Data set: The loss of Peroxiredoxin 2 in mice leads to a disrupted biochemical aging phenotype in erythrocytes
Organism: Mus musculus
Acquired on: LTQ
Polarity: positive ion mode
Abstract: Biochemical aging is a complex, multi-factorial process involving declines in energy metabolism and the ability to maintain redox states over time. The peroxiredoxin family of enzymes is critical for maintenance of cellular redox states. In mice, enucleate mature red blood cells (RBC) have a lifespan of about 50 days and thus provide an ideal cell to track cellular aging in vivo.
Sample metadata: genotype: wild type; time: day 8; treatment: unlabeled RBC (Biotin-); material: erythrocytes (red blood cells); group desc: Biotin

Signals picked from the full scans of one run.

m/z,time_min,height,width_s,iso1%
628.3,6.21,2.6e4,3,-
913.4,6.21,2.2e4,2,-
269.2,6.21,2.1e4,27,-
226.5,6.21,2.1e4,2,-
754.9,6.21,2.0e4,3,-
664.4,6.21,1.8e4,5,-
774.4,6.21,1.8e4,6,-
920.9,6.21,1.7e4,8,-
265.1,6.21,1.7e4,7,-
869.0,6.21,1.2e4,4,-
223.1,6.21,5.8e4,27,-
792.4,6.21,3.5e4,3,-
222.1,6.21,2.6e4,9,-
915.4,6.21,1.9e4,2,-
523.6,6.21,1.7e4,4,-
849.3,6.21,1.6e4,4,-
263.0,6.21,1.6e4,9,-
921.5,6.21,1.4e4,2,-
100.2,6.22,5.9e4,39,-
505.4,6.22,5.2e4,4,-
864.6,6.22,3.4e4,3,65
904.6,6.22,3.3e4,5,50
801.4,6.22,3.1e4,2,-
321.0,6.22,2.9e4,9,-
387.3,6.22,2.5e4,3,-
301.1,6.22,2.4e4,13,-
729.6,6.22,2.1e4,6,-
471.2,6.22,1.1e4,5,-
483.3,6.23,4.4e4,2,-
318.4,6.23,3.1e4,3,-
923.5,6.23,2.9e4,4,-
333.7,6.23,2.6e4,2,-
874.4,6.23,2.4e4,7,-
916.6,6.23,2.2e4,4,-
267.1,6.23,1.9e4,14,-
531.1,6.23,1.9e4,5,-
499.3,6.23,1.8e4,8,-
584.3,6.23,1.6e4,6,-
215.3,6.23,1.3e4,2,-
524.1,6.23,1.2e4,6,-
605.1,6.23,1.2e4,3,-
880.5,6.23,1.1e4,3,-
439.2,6.23,5.9e4,4,-
409.6,6.23,5.4e4,4,-
427.3,6.23,5.0e4,5,-
890.3,6.23,2.5e4,4,-
740.1,6.23,2.3e4,4,-
548.4,6.23,2.2e4,4,-
492.2,6.23,1.7e4,5,-
532.8,6.23,1.4e4,5,-
870.4,6.23,1.3e4,3,-
845.6,6.23,1.1e4,6,-
633.7,6.23,1.1e4,3,-
830.9,6.24,5.9e4,7,37
825.9,6.24,4.7e4,6,-
824.5,6.24,4.2e4,4,-
329.5,6.24,3.8e4,3,-
408.2,6.24,3.4e4,3,-
720.2,6.24,3.2e4,4,-
271.1,6.24,3.0e4,24,-
502.0,6.24,3.0e4,5,-
344.0,6.24,3.0e4,9,-
443.4,6.24,2.9e4,2,45
888.4,6.24,2.7e4,3,-
552.0,6.24,2.6e4,6,-
336.1,6.24,2.4e4,9,-
461.4,6.24,2.2e4,5,-
741.3,6.24,2.1e4,4,-
357.3,6.24,1.9e4,4,-
344.9,6.24,1.8e4,2,-
919.5,6.24,1.5e4,5,-
512.3,6.24,1.4e4,6,-
522.3,6.24,1.2e4,4,-
155.1,6.25,7.4e4,10,-
825.1,6.25,5.2e4,8,-
467.6,6.25,3.3e4,4,-
779.7,6.25,3.2e4,4,-
438.3,6.25,2.8e4,4,-
867.5,6.25,2.5e4,9,-
533.9,6.25,2.4e4,4,-
273.2,6.25,2.3e4,19,-
529.1,6.25,2.3e4,7,-
375.6,6.25,2.2e4,5,-
554.3,6.25,2.1e4,4,-
282.1,6.25,2.1e4,4,-
470.2,6.25,2.0e4,4,-
465.2,6.25,1.2e4,6,-
459.3,6.25,9.8e3,3,-
826.5,6.25,6.1e4,6,-
817.5,6.25,3.9e4,6,-
520.4,6.25,3.5e4,3,-
885.3,6.25,3.1e4,2,-
334.8,6.25,2.9e4,5,-
270.2,6.25,2.7e4,7,-
526.9,6.25,2.7e4,5,-
891.4,6.25,2.6e4,2,-
630.6,6.25,2.5e4,4,-
550.3,6.25,2.2e4,3,-
900.3,6.25,2.2e4,5,-
665.4,6.25,1.9e4,2,-
837.7,6.25,1.8e4,7,-
637.2,6.25,1.8e4,3,-
524.8,6.25,1.7e4,3,-
553.7,6.25,1.7e4,4,-
685.0,6.25,1.4e4,5,-
747.2,6.25,1.4e4,3,-
543.3,6.25,1.4e4,3,-
372.2,6.25,1.3e4,16,-
348.1,6.25,1.2e4,7,-
513.4,6.25,1.0e4,2,-
577.9,6.25,1.0e4,5,-
671.1,6.25,8.8e3,4,-
477.9,6.26,7.9e4,4,30
808.5,6.26,5.2e4,4,-
697.9,6.26,4.8e4,3,-
362.1,6.26,4.6e4,14,-
382.2,6.26,4.6e4,3,-
232.1,6.26,4.0e4,22,-
520.0,6.26,2.8e4,3,-
914.5,6.26,2.6e4,5,-
678.1,6.26,2.1e4,5,-
264.1,6.26,1.9e4,10,-
483.6,6.26,1.8e4,3,-
810.5,6.26,1.7e4,3,-
386.3,6.26,1.5e4,5,-
683.9,6.26,1.5e4,5,-
839.7,6.26,1.5e4,3,-
659.3,6.26,1.4e4,4,-
741.9,6.26,1.3e4,3,-
612.2,6.26,1.2e4,6,-
552.8,6.26,1.2e4,3,-
557.3,6.26,9.7e3,3,-
500.0,6.26,8.6e3,4,-
302.9,6.27,4.5e4,4,-
648.2,6.27,3.7e4,4,-
699.2,6.27,2.4e4,13,-
866.8,6.27,2.2e4,4,60
714.3,6.27,1.9e4,6,-
657.1,6.27,1.6e4,3,-
532.0,6.27,1.5e4,4,-
840.6,6.27,1.4e4,5,-
696.4,6.27,1.4e4,9,-
414.4,6.27,1.3e4,5,-
749.1,6.27,1.2e4,2,-
922.6,6.27,1.1e4,3,-
508.5,6.27,1.1e4,4,-
575.8,6.27,1.1e4,3,-
633.0,6.27,9.4e3,3,-
654.3,6.27,8.0e3,5,-
163.1,6.28,7.1e4,26,-
432.7,6.28,4.8e4,5,-
540.2,6.28,3.7e4,2,-
519.2,6.28,3.5e4,3,-
321.6,6.28,2.9e4,5,-
257.1,6.28,2.6e4,22,-
284.2,6.28,2.5e4,15,-
226.1,6.28,2.4e4,12,-
452.1,6.28,2.1e4,4,-
473.4,6.28,2.0e4,3,-
449.0,6.28,1.7e4,5,-
803.8,6.28,1.7e4,2,-
379.4,6.28,1.5e4,2,-
917.2,6.28,1.5e4,4,-
662.4,6.28,1.1e4,4,-
194.2,6.28,6.6e4,10,-
408.6,6.28,3.3e4,6,-
503.3,6.28,3.0e4,8,-
477.2,6.28,2.8e4,3,-
242.2,6.28,2.4e4,4,-
476.2,6.28,2.2e4,9,-
521.0,6.28,2.0e4,4,-
236.0,6.28,1.8e4,16,-
507.1,6.28,1.8e4,2,-
600.1,6.28,1.8e4,6,-
444.0,6.28,1.5e4,3,-
345.8,6.28,1.3e4,7,-
779.3,6.28,1.3e4,2,-
536.0,6.28,1.2e4,4,-
370.2,6.28,1.0e4,2,-
206.0,6.29,7.8e4,7,-
179.1,6.29,5.5e4,11,-
318.7,6.29,4.7e4,7,-
323.6,6.29,4.1e4,3,-
203.8,6.29,3.8e4,2,-
423.4,6.29,2.6e4,3,-
235.1,6.29,2.3e4,27,-
225.0,6.29,2.3e4,27,-
607.6,6.29,2.1e4,1,43
406.2,6.29,2.0e4,4,-
334.2,6.29,1.8e4,2,-
291.1,6.29,1.8e4,8,-
809.5,6.29,1.8e4,5,-
393.3,6.29,1.6e4,2,-
634.1,6.29,1.6e4,2,62
457.2,6.29,1.5e4,4,-
585.9,6.29,1.4e4,1,-
811.0,6.29,1.1e4,2,-
491.1,6.29,1.1e4,2,-
644.2,6.29,1.1e4,3,-
604.2,6.29,9.8e3,3,-
544.5,6.29,8.7e3,5,-
812.2,6.29,5.8e4,5,-
329.9,6.29,5.7e4,9,-
317.9,6.29,3.0e4,7,-
805.1,6.29,2.5e4,4,-
158.2,6.29,1.8e4,33,-
610.1,6.29,1.8e4,2,-
611.2,6.29,1.3e4,5,-
454.8,6.29,1.3e4,5,-
373.2,6.29,1.2e4,1,-
632.1,6.29,1.1e4,2,-
672.4,6.29,9.7e3,4,-
549.9,6.29,8.6e3,6,-
538.0,6.29,7.7e3,2,-
174.1,6.30,7.7e4,15,-
546.1,6.30,7.1e4,2,45
326.5,6.30,5.0e4,3,-
320.6,6.30,3.7e4,6,-
570.2,6.30,3.1e4,2,54
298.1,6.30,2.6e4,6,-
215.1,6.30,2.3e4,22,-
249.1,6.30,1.6e4,8,-
569.8,6.30,1.2e4,3,-
762.4,6.30,9.5e3,2,-
574.2,6.30,8.3e3,2,-
322.8,6.31,3.5e4,7,-
210.9,6.31,3.4e4,38,-
289.0,6.31,2.7e4,5,-
305.1,6.31,2.5e4,4,-
319.7,6.31,2.4e4,5,-
281.1,6.31,2.4e4,28,-
287.0,6.31,2.0e4,15,-
449.6,6.31,1.7e4,2,-
340.9,6.31,1.5e4,5,-
606.2,6.31,1.4e4,6,-
639.7,6.31,9.3e3,2,-
638.0,6.31,9.0e3,3,-
662.9,6.31,8.0e3,1,-
245.3,6.31,6.8e4,6,-
300.1,6.31,2.5e4,26,-
231.1,6.31,2.5e4,16,-
243.1,6.31,2.1e4,17,-
340.0,6.31,1.8e4,3,-
310.9,6.31,1.7e4,4,-
377.9,6.31,7.6e3,3,-
337.9,6.32,2.7e4,8,-
244.1,6.32,1.9e4,13,-
366.2,6.32,1.1e4,7,-
370.4,6.32,1.1e4,5,-
349.3,6.32,9.1e3,6,-
347.4,6.32,8.4e3,5,-
288.1,6.33,2.6e4,10,-
274.0,6.33,2.6e4,7,-
292.0,6.33,2.5e4,8,-
309.9,6.33,2.2e4,14,-
311.8,6.33,2.1e4,14,-
328.2,6.33,1.7e4,3,-
154.3,6.33,1.6e4,3,-
342.1,6.33,1.3e4,3,-
434.1,6.33,8.1e3,2,-
429.9,6.33,7.7e3,3,-
203.0,6.34,6.8e4,26,-
130.2,6.34,5.5e4,14,-
171.2,6.34,4.9e4,33,-
190.1,6.34,3.1e4,14,-
230.1,6.34,3.1e4,11,-
390.4,6.34,2.6e4,3,-
227.0,6.34,2.3e4,13,-
314.1,6.34,2.3e4,18,-
216.1,6.34,2.1e4,22,-
118.2,6.34,1.7e4,39,-
372.9,6.34,1.3e4,4,-
142.2,6.34,1.1e4,18,-
168.1,6.34,7.2e4,49,-
295.9,6.34,4.5e4,14,-
329.4,6.34,3.2e4,2,-
286.1,6.34,2.8e4,25,-
251.1,6.34,2.7e4,19,-
228.1,6.34,2.4e4,21,-
262.0,6.34,2.3e4,12,-
316.1,6.34,2.1e4,8,-
146.1,6.34,2.0e4,24,-
535.5,6.34,8.1e3,5,-
350.3,6.34,8.0e3,6,-
114.2,6.35,4.9e4,41,-
254.0,6.35,2.0e4,14,-
357.2,6.35,1.6e4,2,-
359.0,6.35,1.5e4,5,-
321.0,6.35,1.4e4,3,-
327.3,6.35,1.4e4,3,-
352.9,6.35,1.2e4,2,-
374.2,6.35,1.1e4,6,-
436.5,6.35,9.0e3,3,-
106.1,6.35,8.2e3,4,-
202.0,6.36,7.8e4,14,-
295.0,6.36,5.6e4,8,-
183.0,6.36,3.9e4,42,-
141.2,6.36,2.3e4,20,-
138.2,6.36,2.1e4,18,-
369.4,6.36,2.1e4,7,-
376.0,6.36,1.2e4,3,-
388.5,6.36,1.1e4,2,-
806.8,6.36,8.9e3,4,-
479.5,6.36,8.2e3,3,-
432.6,6.36,8.2e3,4,-
348.8,6.36,7.9e3,2,-
450.8,6.36,7.8e3,2,-
272.1,6.36,2.7e4,7,-
331.0,6.36,2.4e4,10,-
405.3,6.36,1.9e4,7,-
116.2,6.36,1.8e4,28,-
364.9,6.36,1.1e4,4,-
469.8,6.36,9.9e3,4,-
394.4,6.37,7.3e4,8,-
362.1,6.37,1.4e4,2,-
252.0,6.37,1.4e4,11,-
406.7,6.37,1.3e4,8,-
375.0,6.37,9.0e3,3,-
448.6,6.37,8.8e3,4,-
433.5,6.37,8.0e3,5,-
278.3,6.38,7.4e4,11,-
150.1,6.38,7.0e4,19,-
323.4,6.38,2.9e4,3,-
233.2,6.38,2.4e4,20,-
241.1,6.38,2.0e4,10,-
250.0,6.38,1.6e4,12,-
425.6,6.38,1.5e4,5,-
468.8,6.38,1.2e4,8,-
343.1,6.38,1.2e4,9,-
352.1,6.38,1.2e4,2,-
120.2,6.38,9.5e3,37,-
185.1,6.38,6.8e4,27,-
147.1,6.38,4.4e4,29,-
184.1,6.38,4.2e4,18,-
193.1,6.38,3.3e4,30,-
339.0,6.38,1.8e4,11,-
311.1,6.38,1.4e4,7,-
266.0,6.38,1.2e4,10,-
388.9,6.38,8.6e3,5,-
517.5,6.38,7.7e3,3,-
483.9,6.38,7.6e3,3,-
193.9,6.39,7.2e4,21,-
259.2,6.39,2.8e4,9,-
409.3,6.39,2.2e4,6,-
160.1,6.39,2.1e4,22,-
214.1,6.39,2.1e4,21,-
276.0,6.39,2.0e4,11,-
128.2,6.39,1.6e4,20,-
371.2,6.39,1.1e4,4,-
478.9,6.39,1.1e4,2,-
358.1,6.39,1.0e4,8,-
308.9,6.40,3.9e4,11,-
316.9,6.40,1.4e4,7,-
322.1,6.40,1.5e4,5,-
417.5,6.40,1.1e4,4,-
805.4,6.40,1.1e4,3,-
170.1,6.41,3.5e4,28,-
329.9,6.41,3.2e4,15,-
412.0,6.41,2.3e4,5,-
315.1,6.41,2.1e4,25,-
363.1,6.41,1.2e4,4,-
364.1,6.41,8.9e3,4,-
444.3,6.41,7.7e3,4,-
261.1,6.42,1.6e4,10,-
125.2,6.42,1.3e4,33,-
341.0,6.42,1.1e4,9,-
416.7,6.42,8.2e3,5,-
217.1,6.42,4.2e4,19,-
162.1,6.42,3.0e4,23,-
127.2,6.42,2.9e4,34,-
299.0,6.42,2.4e4,14,-
132.1,6.42,1.8e4,34,-
526.3,6.42,1.1e4,4,-
188.0,6.43,3.3e4,22,-
482.8,6.43,1.1e4,11,-
136.2,6.44,4.9e4,15,-
213.0,6.44,3.2e4,19,-
340.2,6.44,2.1e4,10,-
131.1,6.44,1.8e4,36,-
140.2,6.44,1.2e4,22,-
134.2,6.45,2.3e4,26,-
352.2,6.45,1.0e4,3,-
412.8,6.45,9.5e3,5,-
375.9,6.45,9.3e3,3,-
156.2,6.47,1.7e4,20,-
122.2,6.47,1.2e4,19,-
321.3,6.47,7.8e3,4,-
367.2,6.49,9.0e3,9,-
606.8,6.49,8.6e3,10,61
259.9,6.50,4.0e4,22,-
336.1,6.50,1.4e4,4,-
144.2,6.52,1.7e4,23,-
371.2,6.52,7.8e3,2,-
345.2,6.52,7.8e3,9,-
341.1,6.57,7.7e3,2,-
329.1,6.58,1.0e4,7,-
301.1,6.59,7.9e3,5,-
363.4,6.60,7.7e3,3,-
260.9,6.62,8.7e3,14,-
113.2,6.64,1.1e4,42,-
